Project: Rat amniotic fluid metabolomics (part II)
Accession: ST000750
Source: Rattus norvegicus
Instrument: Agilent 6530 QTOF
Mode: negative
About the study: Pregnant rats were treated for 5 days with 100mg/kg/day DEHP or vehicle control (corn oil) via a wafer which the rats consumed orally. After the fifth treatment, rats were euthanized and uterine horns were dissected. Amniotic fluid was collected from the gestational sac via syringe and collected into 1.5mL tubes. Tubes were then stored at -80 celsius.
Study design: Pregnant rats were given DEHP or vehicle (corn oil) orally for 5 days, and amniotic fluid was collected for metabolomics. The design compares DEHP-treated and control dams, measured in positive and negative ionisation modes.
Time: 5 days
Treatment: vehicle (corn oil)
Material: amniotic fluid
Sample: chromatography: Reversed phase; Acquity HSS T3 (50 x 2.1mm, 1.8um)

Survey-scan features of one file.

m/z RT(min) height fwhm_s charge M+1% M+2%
473.097 8.92 2.8e3 5 1 24 43
613.084 8.92 1.2e3 7 - - -
348.320 8.92 1.0e3 5 - - -
477.108 8.92 5.0e3 5 1 27 -
717.289 8.92 4.1e3 3 1 39 14
467.081 8.92 1.3e3 6 - - -
535.067 8.92 1.0e3 6 - - -
545.095 8.93 2.8e3 5 1 30 -
785.274 8.93 1.6e3 3 1 55 -
551.112 8.93 1.2e3 6 1 36 -
393.156 8.93 1.2e3 4 - - -
248.963 8.98 1.7e3 5 - - -
175.959 9.02 1.1e3 101 - - -
982.997 9.03 1.3e3 9 1 25 -
300.902 9.04 1.0e3 37 - - -
256.953 9.05 9.3e2 17 - - -
982.990 9.06 1.3e3 49 1 25 -
235.925 9.07 1.1e3 52 - - -
161.046 9.08 1.2e3 80 - - -
378.918 9.12 1.0e3 34 - - -
363.180 9.17 9.5e2 5 - - -
207.050 9.17 9.2e2 39 - - -
130.962 9.18 1.3e3 58 - - -
365.086 9.26 2.8e3 6 1 18 -
215.032 9.26 9.7e2 22 - - -
355.057 9.27 9.4e2 4 - - -
304.914 9.29 1.9e3 124 - - -
159.101 9.29 1.1e3 5 - - -
110.976 9.34 9.7e2 24 - - -
197.022 9.37 1.1e3 37 - - -
967.003 9.38 4.5e3 3 1 19 -
957.969 9.39 3.4e3 2 1 21 -
345.134 9.40 1.6e3 8 1 25 -
256.954 9.42 1.1e3 43 - - -
205.839 9.44 9.5e2 42 - - -
372.901 9.46 1.0e3 35 - - -
347.148 9.50 9.7e2 8 - - -
300.903 9.52 1.1e3 63 - - -
157.011 9.53 1.1e3 80 - - -
136.863 9.53 1.1e3 110 - - -
417.118 9.55 3.5e3 4 1 22 -
417.120 9.56 3.9e3 5 1 20 -
152.979 9.56 9.1e2 12 - - -
170.943 9.57 9.1e2 70 - - -
178.973 9.62 1.8e3 5 - - -
178.977 9.63 1.5e3 12 - - -
221.946 9.67 1.2e3 69 - - -
300.900 9.69 9.3e2 4 - - -
146.937 9.77 9.3e2 48 - - -
215.032 9.82 9.5e2 44 - - -
205.838 9.85 9.7e2 9 - - -
178.975 9.87 1.7e3 27 - - -
213.023 9.89 9.4e2 15 - - -
197.022 9.93 1.1e3 24 - - -
325.178 9.97 1.3e3 4 - - -
335.207 9.97 1.0e3 5 - - -
159.102 10.04 1.2e3 6 - - -
207.931 10.07 1.7e3 93 - - -
207.837 10.09 9.3e2 58 - - -
145.087 10.12 2.2e3 6 - - -
239.903 10.12 9.9e2 90 - - -
355.169 10.17 9.2e2 2 - - -
178.975 10.17 1.5e3 7 - - -
235.925 10.19 1.4e3 146 - - -
161.045 10.22 1.2e3 78 - - -
146.937 10.23 1.1e3 26 - - -
316.945 10.24 9.1e2 4 - - -
300.902 10.35 1.1e3 10 - - -
265.851 10.36 9.1e2 19 - - -
261.134 10.40 4.7e3 5 1 16 -
868.391 10.40 1.7e3 4 2 84 -
378.917 10.46 1.2e3 98 - - -
152.979 10.46 1.1e3 75 - - -
230.955 10.47 1.2e3 31 - - -
178.975 10.47 1.7e3 30 - - -
256.954 10.49 9.9e2 42 - - -
239.904 10.54 9.5e2 17 - - -
193.049 10.61 9.2e2 6 - - -
261.037 10.62 1.3e3 5 - - -
230.954 10.64 9.9e2 28 - - -
207.051 10.65 9.2e2 40 - - -
219.846 10.66 1.0e3 32 - - -
197.021 10.66 9.9e2 3 - - -
317.114 10.67 1.6e3 5 - - -
372.904 10.69 9.5e2 9 - - -
238.930 10.69 9.3e2 125 - - -
363.180 10.74 1.3e3 5 - - -
257.819 10.74 1.0e3 101 - - -
215.031 10.74 9.8e2 14 - - -
209.079 10.77 2.5e3 6 - - -
205.839 10.79 1.2e3 47 - - -
300.904 10.79 9.1e2 9 - - -
178.972 10.83 1.7e3 9 - - -
178.975 10.88 2.1e3 12 - - -
265.851 10.88 9.2e2 35 - - -
248.961 10.91 2.0e3 160 - - -
170.943 10.92 9.3e2 55 - - -
304.913 10.93 1.8e3 30 - - -
197.021 10.94 1.1e3 12 - - -
353.152 10.98 9.4e2 4 - - -
146.938 10.98 9.3e2 7 - - -
300.902 11.03 1.3e3 19 - - -
203.128 11.05 9.9e2 7 - - -
149.994 11.06 1.2e3 11 - - -
178.975 11.07 1.8e3 16 - - -
171.102 11.09 3.7e3 8 - - -
255.821 11.09 1.1e3 51 - - -
317.113 11.11 1.0e3 5 - - -
256.956 11.12 1.1e3 10 - - -
230.957 11.12 1.0e3 11 - - -
211.097 11.13 1.1e3 5 - - -
145.930 11.15 1.0e3 88 - - -
119.134 11.17 1.6e3 3 - - -
805.985 11.18 2.6e3 6 1 18 -
216.935 11.19 2.1e3 5 - - -
68.996 11.19 1.1e3 14 - - -
187.024 11.19 1.1e3 4 - - -
300.903 11.21 1.0e3 23 - - -
238.932 11.30 9.9e2 44 - - -
256.954 11.30 9.5e2 6 - - -
207.836 11.31 1.0e3 72 - - -
216.938 11.31 9.7e2 17 - - -
157.011 11.34 1.0e3 37 - - -
234.911 11.34 9.1e2 30 - - -
982.991 11.35 4.8e3 2 1 19 -
232.915 11.37 2.0e3 194 - - -
219.847 11.41 9.8e2 36 - - -
130.958 11.42 1.8e3 57 - - -
265.851 11.48 1.1e3 25 - - -
239.903 11.51 1.0e3 61 - - -
600.389 11.55 3.7e3 5 1 36 42
255.822 11.57 1.0e3 28 - - -
239.901 11.60 9.9e2 5 - - -
146.936 11.64 9.4e2 25 - - -
230.955 11.68 1.4e3 50 - - -
159.102 11.73 3.3e3 5 - - -
265.852 11.75 1.1e3 21 - - -
215.868 11.79 1.2e3 11 - - -
300.901 11.80 9.6e2 25 - - -
68.996 11.82 9.2e2 5 - - -
207.931 11.83 1.6e3 38 - - -
146.936 11.83 1.0e3 20 - - -
359.125 11.90 5.1e3 5 1 21 -
219.846 11.93 1.1e3 25 - - -
235.923 11.93 1.4e3 9 - - -
347.150 11.94 3.3e3 5 1 27 -
372.900 11.96 1.2e3 127 - - -
136.863 11.99 1.2e3 34 - - -
232.917 12.03 1.7e3 6 - - -
161.045 12.03 9.9e2 42 - - -
300.904 12.03 9.6e2 11 - - -
256.955 12.04 9.2e2 22 - - -
238.931 12.05 1.0e3 20 - - -
146.937 12.08 9.9e2 15 - - -
232.915 12.11 1.6e3 7 - - -
255.114 12.15 9.8e2 8 - - -
331.130 12.17 1.5e3 5 - - -
152.979 12.22 1.0e3 16 - - -
957.970 12.22 9.7e2 34 - - -
267.850 12.23 9.5e2 11 - - -
239.903 12.25 1.1e3 34 - - -
214.144 12.28 1.9e3 5 - - -
205.839 12.28 1.3e3 84 - - -
265.852 12.28 1.1e3 13 - - -
146.938 12.29 9.1e2 5 - - -
140.986 12.30 4.7e3 655 - - -
144.924 12.33 9.3e2 26 - - -
248.961 12.34 2.2e3 140 - - -
161.045 12.40 9.7e2 19 - - -
130.955 12.46 1.7e3 4 - - -
235.925 12.46 1.4e3 125 - - -
378.917 12.46 1.3e3 258 - - -
239.902 12.46 1.1e3 8 - - -
257.820 12.48 1.1e3 28 - - -
300.903 12.48 1.1e3 95 - - -
239.905 12.50 9.1e2 4 - - -
230.957 12.53 1.1e3 4 - - -
265.851 12.54 1.1e3 7 - - -
146.936 12.54 1.1e3 13 - - -
301.119 12.58 1.5e3 4 - - -
255.822 12.60 1.1e3 77 - - -
224.064 12.61 1.0e3 5 - - -
207.836 12.63 1.2e3 12 - - -
136.862 12.63 9.4e2 20 - - -
256.954 12.67 1.0e3 37 - - -
215.869 12.70 1.3e3 66 - - -
238.931 12.73 1.1e3 58 - - -
146.938 12.73 9.9e2 10 - - -
255.824 12.75 9.4e2 11 - - -
178.975 12.78 2.0e3 104 - - -
265.854 12.78 1.0e3 4 - - -
239.128 12.79 1.2e3 8 - - -
146.939 12.81 1.0e3 7 - - -
173.118 12.83 2.6e3 6 - - -
136.863 12.83 1.0e3 13 - - -
190.928 12.84 1.8e3 199 - - -
239.901 12.87 9.8e2 5 - - -
304.914 12.89 2.2e3 113 - - -
230.955 12.91 1.1e3 33 - - -
275.095 12.93 1.1e3 15 - - -
